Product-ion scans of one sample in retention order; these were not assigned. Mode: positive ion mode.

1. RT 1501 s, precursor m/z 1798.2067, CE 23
dominant (over 60%) at m/z 1745.6625 1542.9031 1152.2408 299.8486 254.3387 254.3210 208.3363.

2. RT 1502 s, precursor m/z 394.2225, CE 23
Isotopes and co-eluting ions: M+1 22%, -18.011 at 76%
dominant (over 60%) at m/z 378.7921 296.4727 175.6894 161.9122 94.7516 82.1467 81.5420 56.6968 54.1579 50.7929.

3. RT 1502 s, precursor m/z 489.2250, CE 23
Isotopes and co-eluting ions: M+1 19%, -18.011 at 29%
dominant (over 60%) at m/z 489.2252.
minor (5 to 25%) at m/z 421.6670 418.9949 245.1564 228.9710 206.0052 202.0894.

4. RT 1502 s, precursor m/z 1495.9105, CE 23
dominant (over 60%) at m/z 1254.5291 1225.8309 1117.3195 554.6476 228.9641 165.9900.

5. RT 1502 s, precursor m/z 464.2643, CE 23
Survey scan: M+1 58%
dominant (over 60%) at m/z 431.9244 218.8060 88.9781 59.9526.
major (25 to 60%) at m/z 262.2065 167.8033 104.0966 101.1004 63.0952.

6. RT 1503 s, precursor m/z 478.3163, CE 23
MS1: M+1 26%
dominant (over 60%) at m/z 460.0076 228.9658 223.9720 213.9257 174.9637.

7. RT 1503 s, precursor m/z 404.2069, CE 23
dominant (over 60%) at m/z 372.8398 301.3097 273.0958 245.8176 140.8736 105.0664.

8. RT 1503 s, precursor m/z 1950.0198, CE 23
dominant (over 60%) at m/z 1885.6509 785.6031 656.7601 548.1935 431.4013 400.1908 350.8373 241.2358 201.9192 166.7411.

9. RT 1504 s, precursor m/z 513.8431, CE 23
dominant (over 60%) at m/z 228.9664.
major (25 to 60%) at m/z 202.1232 202.0659.
minor (5 to 25%) at m/z 337.3700.

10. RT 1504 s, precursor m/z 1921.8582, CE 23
dominant (over 60%) at m/z 1409.2968 1367.3949 742.2213 513.8708 495.4894 380.2045 249.4006 200.1254.

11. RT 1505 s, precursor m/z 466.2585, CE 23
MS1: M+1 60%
dominant (over 60%) at m/z 348.8144 312.1000 228.9643 212.9314 175.0592 88.9785 83.0170.

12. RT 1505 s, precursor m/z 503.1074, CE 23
dominant (over 60%) at m/z 415.0361 299.0619.
major (25 to 60%) at m/z 456.9283 281.0506 149.0449 114.9570 114.9000 92.0378.

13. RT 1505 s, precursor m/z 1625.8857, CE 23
dominant (over 60%) at m/z 1013.7484 637.3359 285.2129 202.0894.
major (25 to 60%) at m/z 1199.3298 771.0164 627.2863 218.8320 206.7244.

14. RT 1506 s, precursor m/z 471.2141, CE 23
dominant (over 60%) at m/z 471.2128.
minor (5 to 25%) at m/z 455.7265 326.0809 216.8654 169.0458 91.9151 53.0517.

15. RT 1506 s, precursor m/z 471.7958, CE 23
dominant (over 60%) at m/z 157.1444 138.9814.

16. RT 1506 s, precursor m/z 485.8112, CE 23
dominant (over 60%) at m/z 228.9671 202.0892.
major (25 to 60%) at m/z 453.9786 373.0916 237.1213 225.1875 70.0250 55.9358 52.0481.

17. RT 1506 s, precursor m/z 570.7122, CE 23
dominant (over 60%) at m/z 211.8830 122.1400 88.9782 79.0041 76.0094.

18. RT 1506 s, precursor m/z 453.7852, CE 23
dominant (over 60%) at m/z 395.4327 365.1141 317.6769 271.9865 52.0520.

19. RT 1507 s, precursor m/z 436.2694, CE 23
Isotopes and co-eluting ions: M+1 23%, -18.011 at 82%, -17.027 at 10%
dominant (over 60%) at m/z 432.4854 267.8526 251.9551 98.1181 78.0464.

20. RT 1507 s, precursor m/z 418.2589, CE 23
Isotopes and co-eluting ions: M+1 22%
dominant (over 60%) at m/z 128.1699 88.9782 81.0890 79.0816 65.9449.

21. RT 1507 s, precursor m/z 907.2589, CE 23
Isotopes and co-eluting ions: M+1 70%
dominant (over 60%) at m/z 833.3189 535.2215 430.0903 356.0694 228.9651 158.9372.

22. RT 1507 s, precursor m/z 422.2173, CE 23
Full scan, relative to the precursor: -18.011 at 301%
dominant (over 60%) at m/z 352.4252 176.0392 171.9949 149.1322 145.1429 133.9382 121.8886 83.1130 80.1082.

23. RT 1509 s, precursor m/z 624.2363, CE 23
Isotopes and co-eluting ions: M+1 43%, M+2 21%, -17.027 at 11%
dominant (over 60%) at m/z 315.0467 202.0894 202.0659.
major (25 to 60%) at m/z 603.6932 259.3176 169.1227 152.1155 108.9152.

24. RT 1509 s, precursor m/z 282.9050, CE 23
dominant (over 60%) at m/z 202.0658 158.1846 111.9048.
major (25 to 60%) at m/z 171.0118 74.0076.

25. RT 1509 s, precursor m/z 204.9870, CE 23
dominant (over 60%) at m/z 204.9868.
minor (5 to 25%) at m/z 174.0443 157.1770 88.9781 60.9748.

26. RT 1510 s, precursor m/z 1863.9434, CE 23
dominant (over 60%) at m/z 228.9709.
major (25 to 60%) at m/z 1620.6572 952.9787 490.7386 448.8028 228.9554 203.2689 202.0893 186.8627 180.9130 167.2777 160.9763.
minor (5 to 25%) at m/z 172.1956.

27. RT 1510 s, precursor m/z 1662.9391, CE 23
dominant (over 60%) at m/z 1083.1960 415.6578 413.8350 370.9072 291.6765.

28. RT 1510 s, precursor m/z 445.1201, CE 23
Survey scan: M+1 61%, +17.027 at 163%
dominant (over 60%) at m/z 359.0288 290.7526 187.9673 53.9950.

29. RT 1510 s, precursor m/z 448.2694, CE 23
dominant (over 60%) at m/z 402.6388 218.8654 198.4566 84.4392 55.9615.

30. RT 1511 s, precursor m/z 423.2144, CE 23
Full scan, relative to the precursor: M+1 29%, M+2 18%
dominant (over 60%) at m/z 423.2144.
minor (5 to 25%) at m/z 346.0490 202.0893 159.8937 157.9955 152.0973 108.8817 53.0407.

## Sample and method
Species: Homo sapiens
MS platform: Thermo Orbitrap Exploris 240
Study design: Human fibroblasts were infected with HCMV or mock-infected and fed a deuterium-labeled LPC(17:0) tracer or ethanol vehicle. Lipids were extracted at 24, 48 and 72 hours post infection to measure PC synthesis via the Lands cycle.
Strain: HFF-hTERT fibroblasts
Time: 24 hours post infection
Material: cultured fibroblast cells
Treatment: mock infection
Sample: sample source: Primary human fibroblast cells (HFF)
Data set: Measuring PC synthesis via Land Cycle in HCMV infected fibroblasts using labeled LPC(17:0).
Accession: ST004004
